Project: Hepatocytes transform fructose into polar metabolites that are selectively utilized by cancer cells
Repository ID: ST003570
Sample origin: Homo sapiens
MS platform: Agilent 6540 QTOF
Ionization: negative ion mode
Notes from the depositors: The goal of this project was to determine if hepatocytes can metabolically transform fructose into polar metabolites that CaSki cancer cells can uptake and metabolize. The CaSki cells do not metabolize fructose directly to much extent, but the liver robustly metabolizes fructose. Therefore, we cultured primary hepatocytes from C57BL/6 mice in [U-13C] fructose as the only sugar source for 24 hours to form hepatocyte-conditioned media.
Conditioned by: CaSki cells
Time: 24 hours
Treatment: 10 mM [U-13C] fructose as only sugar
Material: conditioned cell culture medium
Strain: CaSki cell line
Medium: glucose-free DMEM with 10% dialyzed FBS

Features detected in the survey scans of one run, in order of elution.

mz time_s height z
464.774 261 7.4e2 -
247.166 261 5.9e2 -
89.025 261 5.8e2 -
602.683 261 5.7e2 -
158.997 261 5.5e2 -
230.990 262 1.4e3 -
338.916 262 9.3e2 -
339.201 262 8.3e2 -
944.952 263 9.1e2 -
762.610 263 6.4e2 -
199.176 263 6.2e2 -
683.626 263 6.1e2 -
59.019 263 5.8e2 -
238.867 263 5.5e2 -
117.961 264 1.6e3 -
200.940 264 1.5e3 -
544.975 264 1.1e3 -
436.784 264 6.5e2 -
233.000 265 6.9e2 -
266.018 265 6.2e2 -
178.821 265 5.5e2 -
222.891 266 8.0e2 -
203.869 266 7.4e2 -
340.907 266 6.9e2 -
154.921 266 6.6e2 -
694.972 266 6.1e2 -
744.963 266 5.8e2 -
438.968 267 7.9e2 -
338.971 267 7.0e2 -
894.950 267 6.5e2 -
265.148 267 5.6e2 -
982.878 267 5.4e2 -
153.000 268 1.3e3 -
226.082 268 1.2e3 -
281.252 268 9.3e2 -
844.957 268 6.8e2 -
71.016 268 5.6e2 -
276.858 269 1.2e3 -
98.967 269 8.4e2 -
253.219 269 7.7e2 -
488.968 269 7.4e2 -
122.005 269 6.2e2 -
169.852 270 1.6e3 -
259.133 270 1.5e3 -
129.046 270 1.2e3 -
186.056 270 1.1e3 -
311.171 270 1.1e3 -
268.744 270 7.6e2 -
178.817 270 6.4e2 -
326.857 270 6.1e2 -
374.780 270 5.7e2 -
138.944 271 1.8e3 -
80.918 271 1.7e3 -
283.167 271 1.5e3 -
358.802 271 1.4e3 -
700.609 271 1.2e3 -
57.032 271 7.4e2 -
238.114 271 7.4e2 -
131.188 271 7.3e2 -
89.027 272 6.9e2 -
392.822 272 6.5e2 -
167.854 273 1.2e3 -
438.974 273 8.7e2 -
222.889 273 8.0e2 -
171.851 273 7.5e2 -
170.084 274 1.2e3 -
644.967 274 7.6e2 -
158.994 274 7.2e2 -
683.618 274 6.9e2 -
781.536 274 6.7e2 -
156.007 274 6.1e2 -
152.998 275 1.3e3 -
496.720 275 6.1e2 -
171.000 276 6.1e2 -
390.823 276 5.6e2 -
78.920 277 1.7e3 -
414.771 277 8.0e2 -
157.123 277 7.6e2 -
118.006 277 7.1e2 -
180.994 277 6.9e2 -
238.865 277 6.4e2 -
212.836 277 6.0e2 -
125.065 278 1.9e3 -
266.743 278 1.0e3 -
381.208 278 9.7e2 -
388.974 278 8.6e2 -
328.911 278 6.5e2 -
231.046 279 1.0e3 -
268.746 279 7.2e2 -
794.957 279 6.4e2 -
154.086 279 6.3e2 -
123.996 279 5.9e2 -
161.954 280 1.5e3 -
105.940 280 9.5e2 -
266.012 280 7.3e2 -
203.870 280 7.0e2 -
282.893 280 6.5e2 -
59.017 280 6.2e2 -
602.690 280 5.7e2 -
338.911 281 1.1e3 -
594.969 281 9.6e2 -
58.030 281 9.3e2 -
982.010 281 7.2e2 -
241.222 281 7.1e2 -
304.872 281 7.0e2 -
265.150 281 6.8e2 -
238.117 281 6.7e2 -
340.910 281 6.2e2 -
175.073 281 5.8e2 -
119.036 281 5.8e2 -
276.858 282 1.3e3 -
230.992 282 1.1e3 -
135.947 282 9.7e2 -
89.024 282 8.1e2 -
300.864 282 5.4e2 -
428.843 283 7.1e2 -
338.817 283 6.6e2 -
152.008 283 5.4e2 -
480.743 284 1.0e3 -
253.216 284 7.5e2 -
281.110 284 6.9e2 -
172.961 285 8.0e2 -
464.767 285 6.5e2 -
216.923 286 5.6e2 -
536.710 286 5.6e2 -
444.978 287 1.7e3 -
414.769 287 1.0e3 -
339.205 287 8.7e2 -
157.125 287 7.9e2 -
496.720 287 7.7e2 -
95.062 287 7.5e2 -
74.971 287 5.4e2 -
161.951 288 1.6e3 -
259.131 288 1.0e3 -
199.171 288 7.6e2 -
520.734 288 6.5e2 -
222.793 288 6.2e2 -
458.761 288 6.0e2 -
336.822 289 1.2e3 -
122.973 289 1.1e3 -
59.016 289 6.2e2 -
105.034 289 6.1e2 -
185.074 289 6.0e2 -
342.103 290 9.4e2 -
171.139 290 7.7e2 -
437.807 290 6.0e2 -
108.031 291 1.1e3 -
129.055 291 8.6e2 -
490.971 291 7.4e2 -
149.008 291 7.2e2 -
172.964 291 7.2e2 -
602.679 291 6.9e2 -
618.661 291 5.4e2 -
161.954 292 1.6e3 -
149.049 292 1.3e3 -
212.839 292 1.1e3 -
221.060 292 9.4e2 -
340.993 292 6.9e2 -
224.790 292 6.1e2 -
214.836 293 1.1e3 -
276.857 293 8.5e2 -
204.020 293 6.1e2 -
179.055 293 6.0e2 -
180.993 293 5.9e2 -
184.936 294 8.8e2 -
435.811 294 5.6e2 -
416.767 294 5.6e2 -
154.917 294 5.4e2 -
494.977 295 1.2e3 -
212.914 295 7.7e2 -
438.971 295 6.4e2 -
216.920 295 5.8e2 -
544.972 296 1.0e3 -
157.122 296 7.1e2 -
170.999 296 6.0e2 -
227.207 297 8.5e2 -
118.004 297 5.9e2 -
388.978 297 5.5e2 -
115.077 298 7.2e2 -
130.958 298 7.1e2 -
154.083 298 7.1e2 -
212.874 299 7.6e2 -
127.900 299 7.4e2 -
294.824 299 6.4e2 -
241.218 299 6.0e2 -
172.888 300 8.4e2 -
350.870 300 1.3e3 -
200.941 300 1.0e3 -
223.802 300 9.8e2 -
121.033 300 8.6e2 -
311.178 300 7.6e2 -
982.007 302 6.5e2 -
280.989 302 8.7e2 -
171.139 302 6.7e2 -
227.203 303 1.0e3 -
282.985 303 6.4e2 -
234.882 304 6.0e2 -
156.911 305 1.4e3 -
281.251 305 7.8e2 -
115.003 305 7.3e2 -
149.004 305 5.5e2 -
277.021 306 1.6e3 -
225.067 306 1.1e3 -
143.108 306 8.3e2 -
340.994 306 6.7e2 -
176.845 306 6.7e2 -
180.990 306 5.8e2 -
150.097 307 1.0e3 -
121.029 307 6.7e2 -
119.039 307 5.8e2 -
324.984 308 1.1e3 -
158.909 308 8.4e2 -
174.882 308 7.9e2 -
328.175 308 5.4e2 -
171.834 309 1.8e3 -
172.885 309 1.6e3 -
279.015 309 8.0e2 -
199.172 309 7.0e2 -
129.056 309 6.8e2 -
342.097 309 5.8e2 -
171.067 311 9.5e2 -
388.975 311 8.1e2 -
167.839 312 2.0e3 -
154.086 312 9.3e2 -
488.964 312 8.3e2 -
332.151 312 7.2e2 -
264.082 312 6.7e2 -
257.061 312 6.5e2 -
228.859 312 5.6e2 -
106.006 313 1.5e3 -
220.055 313 1.5e3 -
288.979 313 1.3e3 -
257.941 313 1.1e3 -
185.080 314 1.9e3 -
258.063 314 1.5e3 -
120.951 314 1.2e3 -
419.186 314 9.4e2 -
258.772 314 6.7e2 -
686.220 314 5.8e2 -
259.071 315 1.2e3 -
438.968 315 8.3e2 -
135.898 315 7.1e2 -
184.064 315 6.3e2 -
524.542 315 5.5e2 -
175.072 316 1.4e3 -
294.182 316 1.3e3 -
178.845 316 1.2e3 -
262.083 316 1.1e3 -
164.015 316 1.1e3 -
101.062 316 9.9e2 -
180.841 316 5.8e2 -
119.947 317 8.2e2 -
180.992 317 7.9e2 -
240.799 317 6.8e2 -
115.080 317 6.7e2 -
260.764 317 6.1e2 -
738.597 317 6.1e2 -
259.939 317 6.1e2 -
238.116 318 9.7e2 -
365.252 318 8.9e2 -
719.596 318 8.3e2 1
117.960 318 7.0e2 -
105.966 318 6.1e2 -
300.758 318 5.8e2 -
273.103 319 1.5e3 -
125.036 319 1.2e3 -
419.183 319 1.1e3 -
299.971 319 1.0e3 -
129.052 319 8.3e2 -
490.976 319 7.6e2 -
148.895 319 6.5e2 -
944.942 319 6.0e2 -
145.061 319 6.0e2 -
194.907 319 6.0e2 -
238.982 320 1.8e3 -
135.032 320 1.5e3 -
158.910 320 6.7e2 -
450.612 320 5.7e2 -
133.016 321 1.1e3 -
259.067 321 9.4e2 -
162.079 321 9.4e2 -
253.218 321 7.4e2 -
395.273 321 7.2e2 -
944.950 321 6.3e2 -
956.159 321 5.8e2 -
185.078 322 1.4e3 -
186.831 322 8.7e2 -
524.549 322 6.8e2 -
540.531 322 6.6e2 -
95.063 322 6.4e2 -
738.585 322 6.3e2 -
199.171 322 5.9e2 -
418.188 323 8.5e2 -
436.891 324 1.2e3 -
191.025 324 1.1e3 -
332.157 324 9.7e2 -
150.098 324 9.4e2 -
339.196 324 8.9e2 -
338.973 324 7.0e2 -
333.920 325 2.0e3 -
334.919 325 1.2e3 -
205.082 325 1.0e3 -
119.949 325 9.5e2 -
91.019 325 8.0e2 -
355.923 325 7.4e2 -
300.752 325 7.0e2 -
336.903 325 6.9e2 -
55.039 325 5.8e2 -
139.043 326 1.6e3 -
435.898 326 1.4e3 -
433.899 326 1.3e3 -
436.899 326 1.2e3 -
242.793 326 1.1e3 -
258.928 326 9.0e2 -
167.022 326 7.3e2 -
194.900 326 6.5e2 -
190.041 326 6.1e2 -
440.878 326 5.9e2 -
483.889 326 5.7e2 -
380.907 327 1.1e3 -
328.174 327 1.0e3 -
433.905 327 1.0e3 -
257.940 327 1.0e3 -
222.049 327 9.9e2 -
240.070 327 9.8e2 -
280.987 327 8.8e2 -
318.723 327 8.3e2 -
117.960 327 7.4e2 -
484.889 327 6.2e2 -
488.974 327 6.2e2 -
276.935 328 1.5e3 -
198.954 328 1.5e3 -
150.891 328 1.1e3 -
288.975 328 1.1e3 -
220.058 328 1.0e3 -
111.012 328 9.5e2 -
238.114 328 6.7e2 -
335.237 328 6.4e2 -
208.864 328 6.3e2 -
145.059 328 6.1e2 -
311.170 329 1.1e3 -
336.910 329 6.5e2 -
674.410 329 6.4e2 -
719.589 329 6.1e2 -
315.915 329 5.7e2 -
132.995 330 1.9e3 -
356.918 330 1.5e3 -
279.042 330 7.0e2 -
253.217 330 6.2e2 -
406.636 330 5.4e2 -
325.189 331 1.2e3 -
380.910 331 9.8e2 -
307.113 331 8.5e2 -
334.701 331 7.8e2 -
176.844 331 7.5e2 -
258.923 331 7.4e2 -
392.654 331 5.8e2 -
276.105 331 5.4e2 -
253.945 332 1.8e3 -
225.033 332 1.7e3 -
211.934 332 8.9e2 -
218.967 332 7.6e2 -
255.944 332 7.0e2 -
350.873 332 7.0e2 -
277.941 332 7.0e2 -
129.091 332 6.4e2 -
137.939 332 6.4e2 -
143.109 332 6.4e2 -
89.971 332 6.1e2 -
316.727 333 9.6e2 -
260.765 333 9.5e2 -
227.032 333 8.6e2 -
138.864 333 8.2e2 -
119.952 333 7.6e2 -
259.935 333 5.8e2 -
390.658 334 7.1e2 -
339.203 334 6.6e2 -
209.034 335 1.6e3 -
144.985 335 1.3e3 -
258.768 335 1.3e3 -
259.128 335 1.3e3 -
278.939 335 1.0e3 -
170.857 335 1.0e3 -
123.022 335 1.0e3 -
176.963 335 8.5e2 -
162.959 335 7.5e2 -
958.178 335 5.7e2 -
262.036 336 8.5e2 -
319.997 336 7.8e2 -
494.979 336 7.8e2 -
157.127 336 7.0e2 -
135.947 337 1.4e3 -
318.721 337 8.9e2 -
197.963 337 7.2e2 -
227.205 337 6.9e2 -
482.562 337 6.0e2 -
61.058 337 5.7e2 -
169.100 338 1.4e3 -
154.087 338 1.0e3 -
288.914 338 8.5e2 -
